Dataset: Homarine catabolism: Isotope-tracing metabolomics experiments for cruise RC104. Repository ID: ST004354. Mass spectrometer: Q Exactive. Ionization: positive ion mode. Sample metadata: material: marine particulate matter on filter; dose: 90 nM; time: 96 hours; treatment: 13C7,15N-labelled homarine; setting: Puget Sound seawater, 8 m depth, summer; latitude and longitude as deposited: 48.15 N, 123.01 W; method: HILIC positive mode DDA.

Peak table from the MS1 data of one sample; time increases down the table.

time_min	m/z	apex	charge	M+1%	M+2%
11.71	137.0560	1.7e4	-	-	-
11.71	503.9109	1.4e4	-	-	-
11.71	359.1383	1.4e4	-	-	-
11.71	280.9987	1.4e4	-	-	-
11.71	499.9508	1.2e4	-	-	-
11.71	140.0470	1.1e4	-	-	-
11.71	353.9807	1.0e4	-	-	-
11.73	241.0187	6.9e4	-	-	-
11.73	123.0491	5.2e4	-	-	-
11.73	95.5459	3.5e4	-	-	-
11.73	140.0668	2.9e4	-	-	-
11.73	164.0803	2.2e4	-	-	-
11.73	439.9939	2.2e4	-	-	-
11.73	163.5246	1.5e4	-	-	-
11.73	412.9472	1.5e4	-	-	-
11.73	230.0175	1.5e4	-	-	-
11.73	178.0824	1.3e4	-	-	-
11.73	543.9410	1.3e4	-	-	-
11.73	104.0372	1.2e4	-	-	-
11.75	101.0713	6.4e4	-	-	-
11.75	396.9698	5.0e4	1	42	-
11.75	284.9877	4.9e4	-	-	-
11.75	210.0723	4.5e4	-	-	-
11.75	123.3941	2.2e4	-	-	-
11.75	122.6881	2.2e4	-	-	-
11.75	126.0349	2.1e4	-	-	-
11.75	279.0011	2.1e4	-	-	-
11.75	106.0379	1.6e4	-	-	-
11.75	498.9501	1.6e4	-	-	-
11.75	123.0151	1.6e4	-	-	-
11.75	416.9778	1.5e4	-	-	-
11.75	182.0278	1.4e4	-	-	-
11.75	649.8815	1.4e4	-	-	-
11.75	164.6118	1.3e4	-	-	-
11.75	197.9948	1.2e4	-	-	-
11.75	73.0848	1.2e4	-	-	-
11.75	164.1056	9.7e3	-	-	-
11.75	144.0655	9.6e3	-	-	-
11.78	314.0004	7.8e4	1	19	-
11.78	199.0059	6.0e4	-	-	-
11.78	171.0763	4.6e4	-	-	-
11.78	138.0274	3.4e4	-	-	-
11.78	496.9170	2.2e4	-	-	-
11.78	253.9647	1.7e4	-	-	-
11.78	453.9740	1.7e4	-	-	-
11.78	96.9577	1.6e4	-	-	-
11.78	188.9911	1.5e4	-	-	-
11.78	100.0397	1.3e4	-	-	-
11.78	523.8956	1.3e4	-	-	-
11.78	394.0064	1.2e4	-	-	-
11.78	648.8854	1.1e4	-	-	-
11.80	165.0639	7.9e4	-	-	-
11.80	201.0389	5.0e4	-	-	-
11.80	123.0316	4.1e4	-	-	-
11.80	157.9793	3.2e4	-	-	-
11.80	270.0108	3.1e4	-	-	-
11.80	335.1338	2.1e4	-	-	-
11.80	308.9901	1.6e4	-	-	-
11.80	276.1390	1.6e4	-	-	-
11.80	243.0163	1.5e4	-	-	-
11.80	480.9395	1.4e4	-	-	-
11.80	76.0763	1.3e4	-	-	-
11.80	259.0079	1.2e4	-	-	-
11.80	112.0759	1.1e4	-	-	-
11.80	286.1130	1.1e4	-	-	-
11.80	307.9561	1.0e4	-	-	-
11.80	103.0869	1.0e4	-	-	-
11.80	131.0815	8.5e3	-	-	-
11.80	230.2477	8.5e3	-	-	-
11.82	148.0734	5.6e4	-	-	-
11.82	226.0212	5.1e4	-	-	-
11.82	131.0469	2.0e4	-	-	-
11.82	289.1755	1.7e4	-	-	-
11.82	223.0963	1.4e4	-	-	-
11.82	223.0208	1.1e4	-	-	-
11.82	392.2872	8.5e3	-	-	-
11.85	308.1287	3.7e4	-	-	-
11.85	99.0407	2.1e4	-	-	-
11.85	558.9172	1.1e4	-	-	-
11.85	222.0240	1.1e4	-	-	-
11.87	134.0812	3.4e4	-	-	-
11.87	501.9133	2.1e4	-	-	-
11.87	261.0554	1.9e4	-	-	-
11.87	190.9563	1.8e4	-	-	-
11.87	81.5211	1.4e4	-	-	-
11.87	280.0018	1.3e4	-	-	-
11.87	275.0907	9.9e3	-	-	-
11.89	73.5324	6.7e4	-	-	-
11.89	64.0165	5.4e4	-	-	-
11.89	156.9905	3.6e4	-	-	-
11.89	132.1019	3.5e4	-	-	-
11.89	221.0232	3.2e4	-	-	-
11.89	115.0602	2.2e4	-	-	-
11.89	288.0840	2.2e4	-	-	-
11.89	254.9987	1.6e4	-	-	-
11.89	123.0654	1.4e4	-	-	-
11.89	331.1315	1.1e4	-	-	-
11.89	256.2632	1.1e4	-	-	-
11.89	472.1922	1.1e4	-	-	-
11.89	137.9802	1.1e4	-	-	-
